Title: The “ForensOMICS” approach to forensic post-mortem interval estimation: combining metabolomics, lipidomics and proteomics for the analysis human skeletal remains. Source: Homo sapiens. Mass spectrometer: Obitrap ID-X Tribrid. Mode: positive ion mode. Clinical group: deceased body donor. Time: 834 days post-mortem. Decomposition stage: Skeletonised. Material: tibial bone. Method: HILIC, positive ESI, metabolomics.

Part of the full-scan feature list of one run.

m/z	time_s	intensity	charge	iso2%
600.4298	128	2.3e5	2	-
572.7361	128	2.5e5	-	-
641.7764	128	1.6e5	-	-
111.0912	128	7.5e4	-	-
193.1428	129	1.6e5	-	-
172.1326	129	7.8e4	-	-
602.0933	130	3.3e5	-	-
785.5401	130	2.8e5	2	-
577.3992	130	2.7e5	-	-
893.6256	130	2.5e5	2	-
515.0288	130	2.5e5	-	-
294.1326	130	2.5e5	-	-
772.6107	130	2.5e5	-	-
461.2898	130	2.3e5	2	-
562.7240	130	1.9e5	-	-
530.0386	130	1.9e5	-	-
807.5523	130	1.9e5	-	-
439.2767	130	1.9e5	-	-
623.3857	130	1.8e5	2	-
876.6584	130	1.8e5	-	-
645.8996	130	1.8e5	-	-
680.8046	130	1.7e5	-	-
281.1948	130	1.6e5	-	-
100.2357	130	1.2e5	-	-
222.1117	130	3.1e5	-	-
644.4562	130	2.3e5	2	-
915.6383	130	1.7e5	-	-
268.1284	130	8.8e4	-	-
100.1799	130	8.5e4	-	-
100.1818	130	7.0e4	-	-
544.3800	131	1.8e5	3	-
198.1482	131	1.5e5	-	-
616.7628	131	1.3e5	-	-
272.1847	131	1.1e5	-	-
257.2213	131	8.9e4	-	-
196.0823	131	8.0e4	-	-
100.2375	131	5.6e4	-	-
601.7543	131	3.1e5	-	-
268.1745	131	2.9e5	-	-
187.1070	131	1.3e5	-	-
195.1373	131	6.1e4	-	-
125.0705	131	5.1e4	-	-
360.3617	132	2.0e5	-	-
483.3025	132	2.0e5	-	-
229.1174	132	1.0e5	-	-
601.4143	132	9.5e4	-	-
667.4121	132	8.8e4	-	-
283.1507	132	8.2e4	-	-
689.9267	132	5.0e4	-	-
165.1116	132	5.0e4	-	-
384.2223	133	8.6e4	-	-
614.0971	133	7.7e4	-	-
608.7646	133	2.4e5	-	-
616.0925	133	2.4e5	-	-
688.9835	133	1.9e5	-	-
631.1115	133	1.7e5	-	-
630.4393	133	1.5e5	2	-
253.1636	133	1.2e5	-	-
467.2997	133	1.1e5	-	-
559.7230	133	1.1e5	-	-
606.7511	133	1.1e5	-	-
652.9548	133	9.2e4	-	-
371.2270	133	8.6e4	-	-
773.6154	133	8.1e4	-	-
284.2207	133	7.8e4	-	-
267.1560	133	7.6e4	-	-
808.5546	133	7.5e4	-	-
846.5575	133	7.1e4	-	-
103.9551	133	6.5e4	-	-
280.1169	134	1.4e5	-	-
506.3915	134	7.5e4	-	-
358.2430	134	6.2e4	-	-
195.1121	134	5.7e4	-	-
284.3301	135	2.6e5	-	-
688.4819	135	2.4e5	-	-
867.5997	135	2.3e5	-	-
710.9966	135	2.1e5	-	-
342.3722	135	2.1e5	-	-
559.0543	135	1.4e5	3	-
709.9451	135	1.3e5	-	-
348.2526	135	1.3e5	-	-
505.3155	135	1.2e5	2	-
292.1259	135	1.2e5	-	-
829.5650	135	1.1e5	2	-
573.7301	135	1.1e5	3	-
646.1204	135	8.7e4	-	-
630.7670	135	8.6e4	-	-
674.4662	135	7.6e4	-	-
270.3146	135	7.4e4	-	-
302.1705	135	6.8e4	-	-
314.2164	135	6.5e4	-	-
244.1535	135	6.2e4	-	-
144.0649	135	3.4e5	-	-
186.1117	135	1.5e5	-	-
852.0791	135	1.4e5	-	-
329.0041	135	1.3e5	-	-
596.5083	135	1.2e5	-	-
156.0649	135	1.2e5	-	-
832.6324	135	1.2e5	-	-
700.5551	135	1.1e5	-	-
614.4812	135	1.1e5	-	-
203.0806	135	1.1e5	-	-
327.0070	135	1.0e5	-	-
251.1843	135	9.7e4	-	-
117.1017	135	9.4e4	-	-
257.0984	135	9.3e4	-	-
572.9320	135	8.1e4	-	-
239.1381	135	7.5e4	-	-
374.2897	135	7.1e4	-	-
102.6835	135	6.3e4	-	-
105.1293	135	5.3e4	-	-
645.7806	137	8.5e4	-	-
732.5084	137	2.3e5	2	-
254.1378	137	2.2e5	-	-
754.5210	137	2.0e5	2	-
933.6396	137	1.7e5	-	-
201.1091	137	1.6e5	-	-
527.3283	137	1.4e5	2	-
286.3094	137	1.4e5	-	-
267.1792	137	1.3e5	-	-
652.7907	137	1.3e5	-	-
402.2690	137	1.1e5	-	-
588.7398	137	1.1e5	-	-
317.2060	137	1.1e5	-	-
851.5782	137	9.9e4	-	-
423.2743	137	9.9e4	-	-
861.6671	137	9.8e4	-	-
245.1351	137	9.8e4	-	-
696.9809	137	9.4e4	2	-
874.0935	137	8.9e4	-	-
533.3387	137	8.5e4	-	-
370.1402	137	7.1e4	-	-
833.6363	137	7.1e4	-	-
226.1179	137	6.7e4	-	-
596.3760	137	6.6e4	-	-
312.3251	137	5.4e4	-	-
114.0545	137	5.4e4	-	-
240.1222	138	2.1e5	-	-
718.9940	138	8.9e4	-	-
134.0629	138	1.9e5	-	-
228.2678	138	1.8e5	-	-
776.5344	139	1.3e5	-	-
207.0732	139	8.0e4	-	-
144.9816	140	3.3e5	-	-
572.4302	140	3.0e5	-	-
777.0359	140	2.9e5	-	-
646.4668	140	2.9e5	-	-
564.3571	140	2.9e5	-	-
969.6673	140	2.8e5	-	-
491.3730	140	2.7e5	-	-
860.6639	140	2.7e5	-	-
904.6901	140	2.6e5	1	-
948.7171	140	2.6e5	-	-
992.7425	140	2.5e5	1	-
183.1121	140	2.5e5	-	-
718.4937	140	2.4e5	1	-
550.4179	140	2.3e5	-	-
740.5058	140	1.9e5	2	-
798.5477	140	1.9e5	2	-
682.9965	140	1.8e5	-	-
920.6843	140	1.8e5	1	-
640.5344	140	1.7e5	-	-
753.4688	140	1.7e5	2	-
820.5602	140	1.7e5	2	-
684.5596	140	1.6e5	-	-
617.7560	140	1.6e5	-	-
788.6065	140	1.6e5	-	-
763.0202	140	1.5e5	-	-
555.3514	140	1.5e5	-	-
326.2315	140	1.5e5	-	-
621.8928	140	1.4e5	-	-
964.7110	140	1.4e5	-	-
873.5915	140	1.4e5	-	-
721.5043	140	1.4e5	-	-
596.5075	140	1.4e5	-	-
603.0812	140	1.4e5	3	-
696.4344	140	1.4e5	-	-
139.0861	140	1.4e5	-	-
588.4055	140	1.3e5	-	-
493.9837	140	1.3e5	-	-
638.9707	140	1.3e5	-	-
708.5097	140	1.3e5	-	-
660.9839	140	1.3e5	-	-
744.5816	140	1.3e5	-	-
570.4563	140	1.2e5	-	-
446.2948	140	1.2e5	-	-
536.4022	140	1.2e5	-	-
349.1825	140	1.2e5	-	-
797.4952	140	1.1e5	-	-
731.9573	140	1.1e5	-	-
219.1735	140	1.1e5	-	-
713.0067	140	1.1e5	-	-
817.6419	140	1.0e5	-	-
612.5020	140	1.0e5	-	-
468.3883	140	1.0e5	-	-
464.2985	140	1.0e5	-	-
877.6620	140	9.6e4	-	-
594.9450	140	9.5e4	-	-
215.1019	140	9.5e4	-	-
469.3600	140	9.3e4	-	-
568.4762	140	9.2e4	-	-
511.3258	140	9.1e4	-	-
578.7443	140	8.9e4	-	-
549.8430	140	8.7e4	-	-
419.3149	140	8.0e4	-	-
227.1382	140	7.9e4	-	-
135.0547	140	7.9e4	-	-
553.0515	140	7.7e4	-	-
646.9686	140	7.4e4	-	-
389.2570	140	7.1e4	-	-
184.9849	140	7.0e4	-	-
445.2870	140	6.7e4	-	-
237.0837	140	6.3e4	-	-
443.3395	140	5.2e4	-	-
111.0913	140	5.2e4	-	-
285.1436	140	5.1e4	-	-
290.2470	141	1.7e5	-	-
344.2423	141	1.5e5	-	-
199.1071	141	6.7e4	-	-
294.1302	141	2.6e5	-	-
709.4431	141	1.7e5	-	-
366.2246	141	1.2e5	-	-
258.1440	141	8.8e4	-	-
618.0908	141	8.1e4	-	-
286.2730	141	7.2e4	-	-
229.1904	141	7.1e4	-	-
762.5195	141	6.9e4	1	-
402.2959	141	6.1e4	-	-
668.9820	141	6.0e4	-	-
102.1273	141	5.5e4	-	-
624.9554	141	5.4e4	-	-
173.0915	142	2.2e5	-	-
567.7271	142	8.7e4	3	-
244.2053	142	5.9e4	-	-
389.3006	142	5.0e4	-	-
582.7367	142	5.6e4	-	-
571.3551	142	5.6e4	-	-
998.6760	143	2.3e5	-	-
128.0701	143	1.6e5	-	-
459.4876	143	8.4e4	-	-
273.1436	143	6.2e4	-	-
597.0772	143	5.8e4	3	-
214.2523	144	3.1e5	-	-
208.1325	144	4.9e4	-	-
999.1772	145	1.2e5	-	-
725.8336	145	8.2e4	-	-
238.1066	145	7.2e4	-	-
213.1226	145	7.1e4	-	-
129.1018	145	5.4e4	-	-
479.3084	145	5.4e4	-	-
666.4226	145	5.2e4	-	-
565.3593	145	5.2e4	-	-
570.3951	145	1.3e5	-	-
559.3884	145	1.3e5	-	-
552.6848	145	7.5e4	-	-
593.3675	145	6.7e4	-	-
256.1900	145	5.0e4	-	-
841.5211	146	4.9e4	-	-
570.1441	147	1.9e5	-	-
172.0962	147	1.4e5	-	-
225.1226	147	1.1e5	-	-
127.0497	147	1.1e5	-	-
580.9001	147	1.0e5	2	-
229.1539	147	6.7e4	-	-
570.6458	147	5.5e4	-	-
753.8470	147	3.2e5	3	-
768.5231	147	2.2e5	3	-
569.8933	147	1.5e5	-	-
592.1576	147	1.5e5	-	-
581.1508	147	1.5e5	2	-
783.1979	147	1.3e5	3	-
562.8858	147	1.1e5	-	-
558.8867	147	1.1e5	-	-
559.1379	147	1.0e5	-	-
226.1430	147	9.7e4	-	-
567.3603	147	8.3e4	-	-
552.1300	147	7.2e4	-	-
596.7109	147	6.8e4	-	-
553.0195	147	6.4e4	-	-
523.6685	147	6.3e4	-	-
735.0215	147	5.9e4	-	-
271.1279	147	5.8e4	-	-
551.8792	147	5.6e4	-	-
592.6592	147	5.3e4	-	-
538.3437	147	4.9e4	-	-
626.4285	147	4.8e4	-	-
729.8282	148	2.7e5	3	-
744.5033	148	1.4e5	3	-
603.4149	148	8.9e4	-	-
443.2320	148	8.5e4	-	-
563.1363	148	7.2e4	-	-
574.1431	148	5.7e4	-	-
819.5081	148	5.3e4	2	-
340.1959	149	1.5e5	-	-
477.3086	149	7.8e4	-	-
591.9066	149	7.5e4	-	-
170.1169	149	6.5e4	-	-
581.7007	149	6.4e4	-	-
496.4198	149	5.7e4	-	-
346.2580	149	2.3e5	1	-
328.2472	149	1.3e5	-	-
368.2404	149	9.2e4	-	-
603.1641	149	9.1e4	-	-
797.8728	149	9.0e4	3	-
573.8922	149	8.5e4	2	-
759.1788	149	7.4e4	3	-
773.8542	149	7.0e4	3	-
585.1494	149	6.2e4	-	-
459.2845	149	5.0e4	-	-
324.2007	150	1.1e5	-	-
613.9198	150	7.4e4	-	-
602.9131	150	7.0e4	-	-
745.5067	150	6.0e4	-	-
584.8988	150	5.2e4	2	-
209.1376	150	2.6e5	1	-
231.1195	150	6.1e4	-	-
254.1953	150	4.8e4	-	-
333.2527	151	9.2e4	-	-
182.0917	151	4.9e4	-	-
503.3108	152	6.3e4	2	-
238.1641	153	1.7e5	-	-
262.1041	153	5.9e4	-	-
338.1930	154	1.2e5	-	-
675.4376	154	6.7e4	-	-
253.1638	155	1.3e5	-	-
719.4644	155	1.1e5	-	-
361.2690	155	8.5e4	-	-
262.1640	155	5.5e4	-	-
211.1070	156	3.1e5	-	-
835.5260	156	3.0e5	-	-
271.1642	156	3.0e5	-	-
304.2989	156	2.7e5	-	-
356.1809	156	2.6e5	-	-
346.2580	156	2.4e5	-	-
535.9003	156	2.3e5	-	-
257.1487	156	2.2e5	-	-
966.5835	156	2.2e5	1	-
240.1586	156	2.0e5	-	-
137.0704	156	2.0e5	-	-
318.2263	156	1.9e5	-	-
269.1486	156	1.9e5	-	-
330.1648	156	1.8e5	-	-
474.2895	156	1.7e5	-	-
328.1856	156	1.6e5	-	-
308.2209	156	1.6e5	-	-
309.1225	156	1.5e5	-	-
328.2471	156	1.5e5	-	-
728.5863	156	1.5e5	-	-
386.2385	156	1.4e5	-	-
383.2284	156	1.2e5	-	-
528.4047	156	1.1e5	-	-
297.1899	156	8.1e4	-	-
441.2701	156	7.9e4	-	-
289.1424	156	3.4e5	-	-
284.1594	156	3.3e5	-	-
330.2012	156	3.2e5	-	-
344.1807	156	3.2e5	-	-
197.0914	156	3.1e5	-	-
236.1272	156	3.0e5	-	-
300.1544	156	3.0e5	-	-
341.1810	156	2.9e5	-	-
390.2844	156	2.9e5	-	-
312.1543	156	2.8e5	-	-
199.1070	156	2.7e5	-	-
225.1226	156	2.7e5	-	-
355.1966	156	2.6e5	-	-
239.1379	156	2.6e5	-	-
254.1378	156	2.6e5	-	-
244.1283	156	2.5e5	-	-
342.2267	156	2.5e5	-	-
241.1174	156	2.3e5	-	-
198.1118	156	2.3e5	-	-
282.1438	156	2.2e5	-	-
270.1438	156	2.2e5	-	-
238.1066	156	2.2e5	-	-
399.2227	156	2.1e5	-	-
452.2495	156	2.1e5	-	-
229.1175	156	2.1e5	-	-
256.1283	156	2.1e5	-	-
430.2641	156	2.1e5	-	-
298.1750	156	2.0e5	-	-
335.1701	156	1.9e5	-	-
315.2015	156	1.9e5	-	-
103.9551	156	1.8e5	-	-
112.0752	156	1.8e5	-	-
362.2528	156	1.7e5	-	-
271.1279	156	1.7e5	-	-
254.1126	156	1.5e5	-	-
369.2128	156	1.5e5	-	-
324.1538	156	1.5e5	-	-
427.2177	156	1.5e5	-	-
365.1566	156	1.5e5	-	-
116.0701	156	1.5e5	-	-
364.1482	156	1.5e5	-	-
226.1066	156	1.4e5	-	-
329.2175	156	1.4e5	-	-
121.9657	156	1.4e5	-	-
258.1439	156	1.3e5	-	-
171.1122	156	1.3e5	-	-
114.0545	156	1.3e5	-	-
